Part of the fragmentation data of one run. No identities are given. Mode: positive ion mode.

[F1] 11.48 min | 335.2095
strong (>30%): 299.200 271.205 253.194 243.212 197.133 185.133 183.118 173.132 159.115 145.101 131.084 117.071 105.069 81.069

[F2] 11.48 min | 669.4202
strong (>30%): 335.222 317.210
medium (5-30%): 336.225 318.214 299.200 271.206 259.167
weak (<5%): 337.228 300.205 253.194

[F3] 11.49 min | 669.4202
strong (>30%): 335.222 317.211
medium (5-30%): 336.225 318.214 299.200 271.206 259.168
weak (<5%): 337.226 300.204 253.194 241.158

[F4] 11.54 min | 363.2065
strong (>30%): 285.184 267.174 239.178 217.122 185.133 183.117 173.130 171.115 145.102 131.086 121.100 105.069 93.072
medium (5-30%): 95.085

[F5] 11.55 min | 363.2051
strong (>30%): 285.186 267.171 239.179 217.123 173.132 171.116 145.101 131.086 121.101
medium (5-30%): 185.133 149.096 105.071 95.086 93.070

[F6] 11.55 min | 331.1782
strong (>30%): 217.120 197.131 185.131 171.116 143.086 131.084 105.073 95.087
medium (5-30%): 175.077 159.119 157.103 145.102 133.101 119.084

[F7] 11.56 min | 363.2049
strong (>30%): 285.186 267.176 239.180 217.123 185.132 173.134 171.117 145.101 131.086 121.101 105.070 95.087
medium (5-30%): 211.147 93.069

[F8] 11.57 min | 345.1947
strong (>30%): 149.093 131.084 121.102 93.071
medium (5-30%): 185.125 171.117 157.103 145.099 143.085 121.066 107.085 105.071 95.085 81.068

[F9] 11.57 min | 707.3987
strong (>30%): 327.195 295.169
medium (5-30%): 347.220 345.207 331.191 329.212 328.199 315.196 313.186 299.198 296.173 285.185 267.176 131.088

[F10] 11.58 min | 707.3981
strong (>30%): 327.195 295.168
medium (5-30%): 347.220 345.205 331.192 329.206 328.196 315.197 313.179 299.201 296.171 285.182 267.177
weak (<5%): 301.215

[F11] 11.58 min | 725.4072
strong (>30%): 327.195 295.169
medium (5-30%): 363.216 345.205 331.190 328.197 313.179 299.201 296.172 285.187 267.176 131.087
weak (<5%): 349.199 332.194

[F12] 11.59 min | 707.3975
strong (>30%): 327.195 295.169
medium (5-30%): 347.222 345.205 331.190 329.201 328.199 315.196 299.202 296.172 285.186 267.173 131.087
weak (<5%): 121.064

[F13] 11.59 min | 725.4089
strong (>30%): 327.196 295.169
medium (5-30%): 363.215 345.204 332.195 331.189 328.200 313.179 299.201 296.173 285.186 267.174
weak (<5%): 346.208 131.086

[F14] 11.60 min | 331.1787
strong (>30%): 217.123 185.133 183.119 171.118 145.099 143.084 131.086
medium (5-30%): 175.076 157.102 129.068 117.069 105.071 95.085 93.070

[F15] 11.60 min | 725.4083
strong (>30%): 327.195 295.169
medium (5-30%): 363.216 345.208 332.193 331.190 328.200 313.180 299.201 296.173 285.185 267.173 131.086
weak (<5%): 349.199

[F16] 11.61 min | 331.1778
strong (>30%): 217.123 185.135 171.117 145.101 143.084 131.086 105.069
medium (5-30%): 189.129 183.117 175.074 173.134 159.117 157.100 117.070

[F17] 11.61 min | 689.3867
strong (>30%): 327.191 295.169
medium (5-30%): 565.359 561.327 534.381 345.205 300.194 299.201 296.176 285.220 285.183 277.149 267.176 121.063

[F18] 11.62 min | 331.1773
strong (>30%): 217.124 171.116 131.085
medium (5-30%): 185.134 183.117 173.131 159.115 157.100 145.101 143.084 129.070 105.070 95.086 93.072

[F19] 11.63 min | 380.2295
strong (>30%): 331.188 285.183 267.175 239.180 217.124 171.116 149.096 145.101 131.084
medium (5-30%): 299.203 295.176 173.130 121.102 121.066

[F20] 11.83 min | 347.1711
strong (>30%): 173.132 131.086
medium (5-30%): 219.137 201.124 191.114 177.091 174.138 163.073 145.097 121.070 119.084 117.068 107.085 81.069

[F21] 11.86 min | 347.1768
strong (>30%): 219.138 173.132 131.087
medium (5-30%): 191.113 177.091 174.133 163.071 160.118 145.101 137.056 119.082 117.069 107.084 105.071

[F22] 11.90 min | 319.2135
strong (>30%): 131.086 109.100 105.069 81.070
medium (5-30%): 273.219 199.148 157.101 145.101 143.084 137.132 127.111 119.086 95.085 85.064

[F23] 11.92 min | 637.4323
strong (>30%): 301.216 273.221 127.111
medium (5-30%): 319.227 302.219 287.277 283.204 274.226 256.233 255.210 173.101 128.115 109.101 99.082

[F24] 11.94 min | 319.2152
strong (>30%): 157.098 145.100 131.085 109.103 105.069 81.069
medium (5-30%): 273.223 159.117 143.085 137.132 119.085 106.073 95.087 85.064

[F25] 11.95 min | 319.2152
strong (>30%): 145.102 131.086 109.102 105.070
medium (5-30%): 273.222 159.116 143.087 137.131 127.112 119.086 99.082 95.086 85.064 81.070

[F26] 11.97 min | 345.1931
strong (>30%): 267.177 173.132 149.095 145.100 131.085 121.102 105.071 93.070
medium (5-30%): 239.178 219.136 185.130 157.099 121.066 107.086

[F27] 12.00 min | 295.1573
strong (>30%): 149.095 131.086 121.100 121.066 105.071 93.070
medium (5-30%): 277.154 249.164 171.117 119.083 107.087 106.074 91.053 79.056

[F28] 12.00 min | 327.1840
strong (>30%): 149.095 131.086 121.100 121.065 105.069 93.069
medium (5-30%): 185.127 173.094 150.100 122.106 107.085 94.072 91.054 79.053

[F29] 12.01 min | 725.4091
strong (>30%): 327.196 295.168
medium (5-30%): 345.205 328.199 299.202 296.172 267.174 131.085
weak (<5%): 346.215 313.179 300.205 285.184 239.180 121.063

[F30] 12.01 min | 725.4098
strong (>30%): 327.195 295.169
medium (5-30%): 345.206 328.199 299.200 296.174 267.175
weak (<5%): 346.207 313.180 285.185 239.178 131.085 121.065

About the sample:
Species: Eremophila incisa
Acquired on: micrOTOF-Q II
Setting: eremean
Material: leaf extract
Phylogenetic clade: h12
Project: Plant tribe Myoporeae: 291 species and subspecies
